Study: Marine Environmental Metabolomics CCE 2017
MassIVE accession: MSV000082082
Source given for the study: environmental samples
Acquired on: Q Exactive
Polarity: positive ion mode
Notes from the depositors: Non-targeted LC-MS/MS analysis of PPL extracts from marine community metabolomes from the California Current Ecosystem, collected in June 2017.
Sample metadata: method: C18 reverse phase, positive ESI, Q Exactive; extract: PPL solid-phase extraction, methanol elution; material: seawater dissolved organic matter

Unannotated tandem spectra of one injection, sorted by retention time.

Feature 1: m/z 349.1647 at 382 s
109.0650  12
119.0859  13
133.1017  12
145.1014  20
157.1015  17
159.1171  14
171.1170  17
173.0962  12
183.1171  13
185.1324  14
187.1118  12
197.1329  16
199.1118  11
201.0914  11
203.1068  12
211.1475  14
213.1275  12
215.1072  13
217.1229  11
225.1283  13
229.1232  18
239.1441  17
241.1592  13
243.1377  30
257.1534  41
267.1382  16
271.1337  16
285.1483  53
285.1841  19
289.1436  15
303.1591  45
313.1430  32
313.1793  15
331.1540  58
331.1916  23
349.1646  100

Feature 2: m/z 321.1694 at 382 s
107.0856  14
119.0855  9
121.1010  10
123.0803  10
133.1012  13
143.0862  10
145.1015  15
157.1016  16
159.1171  16
161.0963  11
171.1170  18
173.0958  14
173.1328  12
175.1117  14
185.1325  13
187.1122  14
197.1324  10
201.0909  11
201.1275  15
215.1081  11
215.1433  18
219.1028  10
229.1225  21
229.1590  14
233.1169  10
233.1540  11
243.1381  18
257.1149  14
257.1533  33
261.1476  15
275.1284  18
275.1642  29
285.1486  23
303.1228  21
303.1588  53
321.1692  100

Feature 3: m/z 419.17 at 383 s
93.0699  7
95.0855  9
107.0856  8
109.0648  6
119.0857  9
123.0806  7
133.1013  8
145.1014  7
157.1015  8
171.1176  6
173.0963  7
187.1116  6
199.1120  6
209.1333  6
223.1484  6
251.1440  7
267.1380  7
281.1527  6
295.1690  9
309.1482  8
327.1589  11
329.1757  6
337.1429  6
337.1805  11
341.1383  6
355.1534  12
355.1951  10
357.1689  6
365.1757  6
373.1614  14
373.2021  7
383.1472  7
383.1877  11
401.1512  21
401.2053  14
419.1677  100

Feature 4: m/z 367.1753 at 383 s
107.0857  33
109.0648  26
121.1016  30
133.1014  28
145.1014  22
149.0962  23
157.1012  24
159.1165  26
161.0958  27
171.1169  29
173.0964  32
175.1117  22
187.1118  26
197.1332  26
201.1266  27
215.1071  24
215.1434  22
229.1228  35
239.1438  23
243.1382  37
257.1538  58
261.1483  36
271.1331  29
275.1284  23
275.1642  33
285.1481  58
289.1438  38
303.1587  100
307.1530  33
313.1432  42
321.1707  47
331.1540  79
331.1907  26
349.1277  23
349.1655  85
367.1792  74

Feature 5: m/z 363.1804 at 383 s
105.0699  23
107.0854  23
119.0858  23
135.0804  19
157.1009  23
159.1172  26
161.0965  20
169.1010  21
171.1170  28
173.0961  23
183.1171  26
185.1325  20
187.1118  19
197.1324  23
215.1075  27
217.1217  20
225.1290  21
229.1220  26
239.1429  27
243.1378  25
253.1236  21
253.1589  36
255.1374  21
257.1535  38
271.1329  31
271.1687  45
281.1533  34
285.1480  28
299.1272  35
299.1637  90
303.1588  33
317.1382  25
317.1747  61
327.1586  58
345.1327  46
345.1705  100

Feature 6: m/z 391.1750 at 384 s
86.0967  9
133.1016  7
145.1013  9
147.1168  7
149.0236  91
157.1018  8
159.1171  7
167.0344  10
171.1176  10
185.1328  7
199.1804  7
213.1277  7
215.1069  8
225.1280  8
227.1774  7
239.1437  8
241.1227  8
257.1541  7
267.1387  10
271.1693  7
281.1542  11
283.1692  7
285.1486  12
299.1638  12
309.1483  13
313.1432  9
327.1595  23
327.1957  8
329.1735  7
331.1542  7
345.1708  19
355.1539  19
355.1921  10
373.1652  34
373.2091  12
391.1744  100

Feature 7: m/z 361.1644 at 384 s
81.0702  6
95.0857  6
107.0856  9
119.0858  7
149.0963  5
157.1017  6
159.1167  6
161.0967  6
171.1167  8
183.1170  7
185.1326  6
195.1173  6
197.1320  7
209.1327  7
213.1278  8
223.1490  9
237.1268  6
241.1228  9
241.1593  6
251.1430  6
255.1384  11
269.1532  21
279.1382  8
283.1328  8
287.1643  9
297.1481  21
297.1837  6
301.1437  9
315.1589  26
325.1436  12
325.1809  8
325.3301  12
343.1545  34
343.1915  9
343.3395  7
361.1638  100

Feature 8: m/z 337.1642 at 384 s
107.0857  21
119.0858  23
121.1013  19
133.1013  19
145.1013  23
147.1169  20
157.1015  27
159.1168  28
161.0967  23
171.1170  27
173.0960  18
175.1123  21
185.1326  27
187.1120  19
189.1279  19
191.1060  24
199.1485  18
203.1075  24
203.1431  17
213.1280  27
217.1221  35
227.1435  22
229.1233  19
231.1381  37
245.1171  18
245.1540  42
255.1380  37
259.1341  29
273.1486  74
277.1426  23
291.1237  19
291.1592  63
301.1426  50
301.1790  22
319.1538  100
337.1643  96

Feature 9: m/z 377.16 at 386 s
107.0856  8
109.0649  7
121.1011  8
145.1013  7
157.1015  7
159.1173  8
173.0972  8
173.1331  7
183.1171  7
187.1122  8
215.1071  7
225.1281  9
229.1223  9
239.1434  9
243.1385  8
253.1218  8
257.1526  10
267.1381  11
269.1537  10
271.1320  12
271.1682  8
285.1486  12
285.1843  7
295.1330  9
295.1693  9
299.1279  7
299.1639  7
313.1431  24
313.1797  19
331.1540  19
331.1906  13
341.1384  11
341.1753  15
359.1492  30
359.1862  19
377.1581  100

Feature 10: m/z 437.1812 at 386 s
95.0857  18
105.0698  16
107.0858  33
109.0651  15
119.0856  20
121.1013  17
123.0807  17
133.1014  17
135.0806  21
145.1012  18
149.0965  16
157.1011  16
159.1172  18
161.0965  18
171.1172  23
177.0913  18
185.1330  16
187.1122  16
241.1227  15
271.1337  17
281.1540  16
309.1475  17
327.1591  31
337.1799  16
345.1694  21
355.1538  23
355.1900  25
359.1481  16
373.1624  38
373.2028  24
391.1741  24
401.1526  29
401.1976  24
419.1612  45
419.2212  25
437.1775  100

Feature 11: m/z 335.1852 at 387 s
107.0855  14
119.0854  16
133.1016  21
135.1170  44
145.1013  24
147.1172  21
157.1017  16
159.1174  22
171.1169  21
173.0962  16
173.1324  21
183.1169  15
185.1325  20
187.1118  18
187.1486  14
201.1273  20
215.1074  14
217.1225  13
225.1277  16
227.1436  16
229.1226  23
229.1589  18
243.1384  33
253.1229  16
257.1525  15
271.1332  34
271.1694  44
273.1502  19
273.1824  16
289.1435  41
289.1794  37
299.1279  20
299.1638  28
317.1381  43
317.1750  100
335.1857  94

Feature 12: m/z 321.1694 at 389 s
105.0702  14
107.0858  15
119.0858  16
123.0805  18
145.1012  18
157.1016  19
159.0807  13
159.1171  21
171.1171  23
173.0961  17
173.1325  18
175.1119  19
187.1117  18
187.1481  15
191.1071  14
197.1332  13
201.0905  14
201.1272  19
213.1277  14
215.1078  20
215.1430  20
219.1019  13
229.1227  20
229.1579  23
233.1538  14
239.1420  15
243.1385  26
257.1177  21
257.1537  47
261.1487  22
275.1280  25
275.1640  46
285.1487  36
303.1228  24
303.1588  68
321.1689  100

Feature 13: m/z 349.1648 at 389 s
105.0702  11
119.0857  16
121.1015  12
133.1012  11
145.1013  16
157.1010  18
159.0809  10
159.1171  17
161.0962  12
171.1174  14
173.0965  11
177.0914  12
185.1323  10
187.1122  12
197.1327  17
199.1111  11
211.1127  11
211.1485  17
215.1436  11
225.1280  14
229.1223  13
239.1431  16
243.1385  22
257.1538  35
267.1381  18
269.1535  10
271.1332  13
285.1486  46
285.1837  16
289.1431  11
303.1587  39
313.1429  32
313.1798  13
331.1541  68
331.1907  24
349.1645  100

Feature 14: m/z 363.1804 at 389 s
95.0855  12
107.0856  15
133.1013  13
145.1014  14
157.1015  17
159.1166  12
171.1168  18
173.0965  18
175.1119  12
177.0904  12
183.1169  11
187.1120  13
197.1329  11
211.1478  15
215.1067  15
217.1224  14
225.1285  12
227.1427  12
229.1230  12
239.1438  12
243.1389  13
253.1592  21
257.1535  25
271.1334  15
271.1693  32
281.1537  21
285.1485  16
299.1278  15
299.1639  47
303.1587  17
317.1385  16
317.1749  37
327.1596  36
345.1328  19
345.1707  53
363.1796  100

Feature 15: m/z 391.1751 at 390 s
107.0857  6
119.0857  6
133.1013  6
135.0806  6
149.0237  100
157.1017  8
163.0757  6
167.0340  9
171.1179  9
173.0964  7
183.1175  8
197.1335  9
201.0911  8
213.1271  6
215.1072  7
239.1434  7
243.1382  8
253.1590  7
267.1372  6
271.1696  6
281.1539  8
285.1490  9
299.1641  14
309.1481  11
309.1846  7
313.1425  7
327.1594  24
327.1959  10
329.1746  7
331.1541  7
345.1707  15
355.1543  16
355.1919  10
373.1648  31
373.2036  9
391.1743  87

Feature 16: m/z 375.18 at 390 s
83.0858  8
93.0699  8
107.0856  8
119.0857  7
123.0804  7
133.1011  6
135.0807  6
157.1012  7
159.1168  6
161.0960  7
171.1172  6
187.1116  7
199.1117  6
209.1330  6
223.1117  6
223.1489  6
229.1219  6
243.1386  6
251.1435  6
265.1583  7
269.1536  13
283.1328  7
283.1694  14
293.1534  7
297.1477  8
311.1277  6
311.1640  19
313.1779  6
315.1589  11
329.1375  8
329.1748  20
339.1599  13
357.1317  10
357.1706  31
357.2062  7
375.1796  100

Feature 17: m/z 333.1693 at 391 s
93.0700  14
95.0856  10
109.0649  12
119.0857  12
133.1012  12
143.0856  11
145.1015  14
157.1013  16
159.1168  13
161.0964  13
171.1168  15
175.1119  10
185.0958  13
185.1331  16
199.1115  11
213.1267  14
227.1068  12
227.1437  18
231.1381  12
241.1216  15
241.1585  17
245.1530  11
255.1374  11
259.1334  11
259.1677  16
269.1179  13
269.1536  34
271.1690  10
273.1493  18
287.1280  13
287.1640  43
297.1481  25
315.1228  22
315.1586  58
315.1967  17
333.1693  100

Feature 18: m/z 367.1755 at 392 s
107.0856  27
109.0651  28
119.0853  44
121.1013  34
123.0806  37
133.1015  27
145.1015  27
151.0753  25
157.1018  35
159.1167  28
161.0962  25
171.1173  28
173.0964  26
175.1122  29
177.0915  25
185.1328  26
187.1122  36
203.1065  31
211.1487  27
217.1229  25
219.1388  26
225.1279  27
229.1226  29
243.1376  43
257.1544  68
261.1490  33
275.1642  37
285.1481  67
289.1434  31
303.1596  100
313.1430  40
321.1694  68
331.1540  69
349.1649  99
350.1677  26
367.1761  94

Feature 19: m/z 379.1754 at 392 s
107.0856  15
109.0649  14
133.1015  14
135.0807  15
149.0961  15
157.1012  16
159.1170  16
171.1168  15
187.1119  21
203.1074  17
215.1065  16
223.1483  14
227.1071  14
227.1437  18
229.1228  14
231.1015  15
241.1230  15
255.1377  22
259.1325  18
269.1536  28
271.1694  15
273.1486  20
283.1325  15
287.1640  33
297.1481  39
301.1431  24
315.1586  65
319.1545  19
325.1437  20
333.1325  16
333.1700  43
343.1544  45
343.1913  16
361.1268  17
361.1650  72
379.1743  100

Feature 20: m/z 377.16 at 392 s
105.0703  10
107.0856  11
119.0857  11
157.1013  11
159.1174  10
161.0966  9
171.1168  10
173.0957  11
183.1163  10
187.1117  10
201.1279  9
213.1275  9
225.1277  10
229.1218  13
239.1440  11
253.1222  10
253.1577  10
257.1534  14
267.1381  16
271.1685  10
285.1482  19
285.1841  9
295.1323  12
295.1682  10
299.1259  10
299.1639  9
303.1589  9
313.1429  23
313.1792  16
331.1541  26
331.1908  15
341.1379  15
341.1701  16
359.1481  29
359.1862  29
377.1577  100

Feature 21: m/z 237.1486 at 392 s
81.0700  1
83.0493  2
85.0285  2
91.0542  1
93.0700  3
95.0492  2
99.0440  3
105.0701  2
107.0856  3
109.0650  4
111.0806  2
117.0698  1
119.0857  3
121.0649  5
121.1010  2
131.0857  4
133.1012  3
135.0805  4
135.1167  2
137.0599  5
139.0757  3
149.0961  2
149.1322  1
151.0758  2
153.0913  2
159.1171  21
161.0959  2
163.0756  7
173.1327  3
177.1275  8
181.0862  14
191.1071  1
191.1428  3
201.1274  2
219.1384  9
237.1488  100

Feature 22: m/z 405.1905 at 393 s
81.0701  9
95.0495  7
107.0857  8
119.0855  8
121.1012  9
145.1013  7
147.0808  7
159.1173  8
171.1172  8
173.0965  9
175.1120  9
211.1115  8
215.1060  7
225.1280  8
241.1228  7
255.1381  7
267.1380  12
281.1180  8
281.1535  12
295.1693  14
299.1634  9
313.1427  8
313.1797  11
323.1643  19
327.1598  11
341.1381  9
341.1755  26
343.1913  8
345.1698  7
351.1597  9
359.1486  10
359.1860  19
369.1700  22
387.1412  11
387.1803  40
405.1896  100

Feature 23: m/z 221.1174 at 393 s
83.0494  15
85.0286  42
105.0698  2
133.1013  3
137.0601  4
137.0962  27
146.0728  2
161.0963  100
163.0755  14
165.0548  56
175.1120  3
203.1068  54
221.1173  20

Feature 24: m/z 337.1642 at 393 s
109.0647  18
119.0855  20
121.1012  25
123.0806  18
133.1012  20
135.0802  19
145.1013  28
157.1013  24
159.1169  26
161.0962  18
171.1174  24
173.0958  21
175.1119  25
185.1327  29
187.1115  22
187.1480  19
189.1275  20
203.1070  24
205.1229  18
213.1274  30
217.1232  29
227.1432  27
231.1376  40
245.1173  18
245.1538  44
255.1383  40
259.1330  28
259.1690  17
273.1486  77
273.1847  17
277.1431  17
291.1592  54
301.1430  58
319.1540  85
319.1897  21
337.1643  100

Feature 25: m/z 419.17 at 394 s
93.0700  6
95.0855  6
107.0858  7
109.0649  6
121.0648  6
121.1013  7
133.1014  7
157.1014  7
159.1172  6
161.0962  6
169.1015  6
173.0968  7
183.1168  6
201.1279  6
225.1276  7
227.1070  6
281.1529  8
295.1328  7
299.1637  6
309.1478  9
309.1856  7
313.1428  7
313.1796  7
327.1593  11
337.1421  7
337.1807  8
341.1757  6
355.1547  11
355.1909  11
373.1651  9
373.2030  7
383.1492  9
383.1865  8
401.1497  17
401.2031  19
419.1676  100

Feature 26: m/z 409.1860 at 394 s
83.0493  15
95.0856  16
107.0858  25
109.0650  19
121.1014  15
123.0806  17
137.0961  16
159.1171  18
171.1172  16
173.0962  20
177.0916  13
185.1332  16
187.1120  19
197.1328  19
199.1119  15
239.1442  14
243.1389  15
257.1537  18
271.1688  15
281.1541  13
285.1488  16
299.1639  25
303.1589  13
309.1475  19
313.1420  15
317.1745  19
327.1585  40
327.1953  14
345.1703  55
355.1511  21
363.1832  25
365.1957  19
373.1636  38
373.2071  22
391.1754  57
409.1864  100

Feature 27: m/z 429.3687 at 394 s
81.0700  6
83.0495  8
95.0855  18
105.0701  6
107.0490  8
107.0857  8
109.0649  7
109.1011  7
119.0856  9
121.0647  8
121.1011  7
135.0807  7
137.0964  6
145.1008  6
147.1171  6
159.1169  15
161.0964  7
163.0754  6
175.1122  7
186.1853  14
187.1116  6
207.1194  6
211.1128  7
223.1125  8
239.2122  100
241.1225  7
257.2230  28
355.2735  6
365.1737  17
367.1900  14
375.3381  7
383.1858  14
393.3481  23
411.1750  28
411.2228  8
411.3586  23

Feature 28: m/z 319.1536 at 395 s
107.0857  12
109.0650  9
119.0857  11
121.1012  9
133.1013  9
143.0858  10
145.1015  15
157.1015  13
159.1171  14
161.0963  9
171.1171  20
173.0962  12
175.0760  9
175.1125  9
185.0961  10
185.1327  15
199.1113  12
199.1482  9
213.1284  18
213.1634  11
217.1224  12
227.1430  22
231.1380  17
241.1228  10
241.1593  10
245.1530  14
255.1384  30
255.1737  12
259.1336  17
273.1488  39
273.1847  15
283.1359  13
283.1674  16
301.1431  51
301.1796  28
319.1535  100

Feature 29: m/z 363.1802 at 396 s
81.0702  11
93.0699  12
107.0854  14
119.0855  18
133.1014  15
145.1013  12
157.1014  14
159.1172  13
161.0968  11
171.1165  14
173.0963  12
175.1119  11
183.1168  13
189.0914  12
191.1062  11
197.1331  15
199.1120  13
201.1279  11
211.1479  17
215.1073  15
225.1286  14
239.1432  15
253.1590  12
257.1541  23
271.1697  25
281.1535  24
285.1484  16
299.1277  13
299.1638  58
303.1585  20
317.1384  15
317.1748  40
327.1590  41
345.1333  19
345.1701  56
363.1790  100

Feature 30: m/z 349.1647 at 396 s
95.0857  10
107.0857  14
119.0852  10
133.1010  13
145.1011  12
157.1015  14
159.1173  15
171.1176  14
173.0964  11
173.1331  14
185.1322  12
187.1121  13
197.1326  16
199.1122  10
201.1263  11
211.1483  14
215.1067  11
225.1282  15
229.1227  16
239.1435  14
241.1596  10
243.1383  25
257.1538  25
267.1381  14
271.1330  12
275.1641  11
285.1485  50
285.1841  17
289.1436  14
303.1588  40
303.1944  10
313.1429  28
313.1793  17
331.1539  67
331.1902  22
349.1638  100

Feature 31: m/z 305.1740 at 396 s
107.0856  9
109.0649  7
119.0859  8
133.1010  9
143.0857  9
145.1014  10
147.1168  9
157.1013  17
159.0817  8
159.1170  17
161.0965  8
171.1169  14
175.1116  10
185.0959  9
185.1329  12
187.1117  9
199.1116  8
199.1482  10
201.1271  11
203.1068  16
209.1328  11
213.1277  10
213.1634  9
217.1221  12
227.1432  41
229.1223  8
231.1373  9
241.1223  10
241.1590  17
245.1538  49
259.1330  14
259.1691  25
269.1534  19
287.1289  13
287.1638  100
305.1750  60

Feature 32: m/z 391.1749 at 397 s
107.0857  12
119.0858  8
121.1014  6
133.1014  7
135.0807  7
147.0807  7
149.0235  100
157.1013  8
167.0336  9
171.1169  7
185.0963  6
185.1327  6
197.1326  6
203.1068  6
211.1487  6
225.1276  6
239.1434  9
253.1590  8
267.1387  8
281.1529  9
283.1693  6
285.1483  9
299.1645  12
309.1482  9
313.1429  7
327.1594  20
327.1949  9
329.1745  7
331.1543  9
345.1704  16
345.2072  6
355.1535  14
355.1918  10
373.1648  25
373.2071  11
391.1740  87

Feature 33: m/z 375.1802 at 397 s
95.0856  6
107.0857  6
119.0858  7
133.1014  7
135.0805  6
145.1013  7
149.0965  6
157.1015  6
159.1170  6
169.1018  6
171.1172  6
173.0968  7
177.0910  6
183.1168  6
209.1323  6
211.1118  6
213.1277  6
241.1225  6
241.1598  6
251.1437  8
255.1379  8
269.1538  11
283.1331  9
283.1692  13
293.1533  7
297.1479  7
311.1280  7
311.1638  18
315.1593  11
329.1367  8
329.1751  18
339.1599  10
357.1323  11
357.1701  24
357.2082  7
375.1794  100

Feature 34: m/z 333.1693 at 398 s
105.0701  7
107.0854  11
119.0857  11
121.0650  20
133.1014  10
145.1012  10
157.1014  12
159.1172  11
161.0967  9
169.1016  8
171.1171  12
173.0961  12
183.1174  9
185.1328  11
187.1120  8
199.1118  9
213.1281  14
213.1638  7
227.1436  14
241.1226  9
241.1588  14
255.1384  8
259.1693  7
269.1536  24
269.1900  10
273.1483  7
273.1844  13
287.1296  9
287.1641  29
287.1995  9
297.1483  16
297.1847  8
315.1219  10
315.1586  33
315.1956  9
333.1696  100

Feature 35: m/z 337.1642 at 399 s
95.0855  20
105.0703  17
107.0858  16
109.0648  17
119.0858  21
121.1012  17
133.1016  17
145.1015  23
157.1016  19
159.1174  22
171.1168  27
173.0964  17
173.1329  19
175.1117  18
177.0914  18
185.1327  31
187.1122  17
191.1069  16
203.1069  16
213.1277  20
217.1222  26
227.1432  22
229.1603  20
231.1381  42
241.1226  19
245.1532  39
255.1381  41
259.1324  27
273.1485  70
277.1439  21
291.1587  68
301.1430  50
301.1791  23
319.1540  90
319.1910  20
337.1635  100

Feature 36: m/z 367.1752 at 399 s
95.0856  27
107.0856  37
119.0855  28
121.1013  30
135.0806  30
145.1013  26
157.1013  27
159.1165  33
161.0960  29
171.1171  31
173.0962  26
173.1322  38
175.1124  30
185.1331  37
187.1120  27
201.1277  35
203.1067  31
215.1070  27
217.1224  31
219.1388  29
243.1381  52
257.1538  61
259.1688  27
261.1488  38
275.1636  40
285.1487  60
289.1433  41
303.1595  100
307.1546  26
313.1430  26
321.1706  47
331.1539  62
331.1900  32
349.1651  93
349.2020  29
367.1795  92

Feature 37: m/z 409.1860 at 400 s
95.0856  36
107.0856  31
109.0648  33
119.0857  28
121.1011  30
133.1013  29
145.1014  26
149.0959  26
153.0912  25
157.1014  30
159.1173  29
171.1173  30
199.1127  26
201.0913  26
215.1073  26
229.1225  30
243.1008  26
243.1380  36
255.1383  27
257.1183  30
271.1325  28
281.1529  35
285.1479  33
299.1633  49
317.1740  33
327.1589  75
327.1962  31
331.1529  30
345.1704  93
355.1542  28
355.1906  30
363.1810  38
373.1621  75
373.2031  30
391.1760  85
409.1873  100

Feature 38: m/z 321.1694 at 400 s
93.0701  10
95.0856  12
105.0701  10
109.0649  12
119.0857  16
123.0810  12
133.1015  14
145.1013  11
157.1012  17
159.1170  16
171.1168  19
173.0969  15
173.1323  16
175.1127  14
185.1329  14
187.1121  15
187.1483  11
197.1330  11
201.0910  10
201.1278  16
203.1068  10
211.1488  11
215.1058  12
215.1438  17
217.1224  11
229.1225  15
229.1588  15
243.1383  21
257.1540  33
261.1492  21
275.1282  14
275.1642  34
285.1487  27
303.1218  12
303.1586  67
321.1693  100

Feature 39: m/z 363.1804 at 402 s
107.0856  10
119.0856  12
135.0804  10
145.1014  12
157.1012  13
159.1169  11
171.1169  17
173.1333  11
183.1165  13
187.1121  9
197.1328  12
199.1121  9
211.1485  13
213.1281  9
215.1078  10
215.1432  15
225.1262  10
229.1234  10
239.1435  16
243.1378  13
253.1592  12
255.1741  10
257.1175  9
257.1528  24
271.1694  24
281.1536  20
285.1483  23
299.1269  10
299.1639  47
303.1584  29
317.1382  12
317.1745  35
327.1591  32
345.1328  13
345.1702  74
363.1797  100

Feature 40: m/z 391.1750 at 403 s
95.0857  6
107.0856  8
119.0858  8
131.0856  6
135.0803  5
145.1012  6
149.0235  100
157.1014  6
159.1174  6
161.0963  5
167.0341  9
171.1168  8
173.0964  5
177.0908  5
187.1117  6
197.1324  5
203.1067  6
215.1070  7
239.1437  7
257.1538  6
267.1387  6
281.1532  11
283.1684  6
285.1473  5
299.1630  9
309.1487  8
327.1589  18
327.1951  12
329.1742  7
331.1538  8
345.1704  16
355.1575  12
355.1893  13
373.1629  27
373.2054  12
391.1737  87
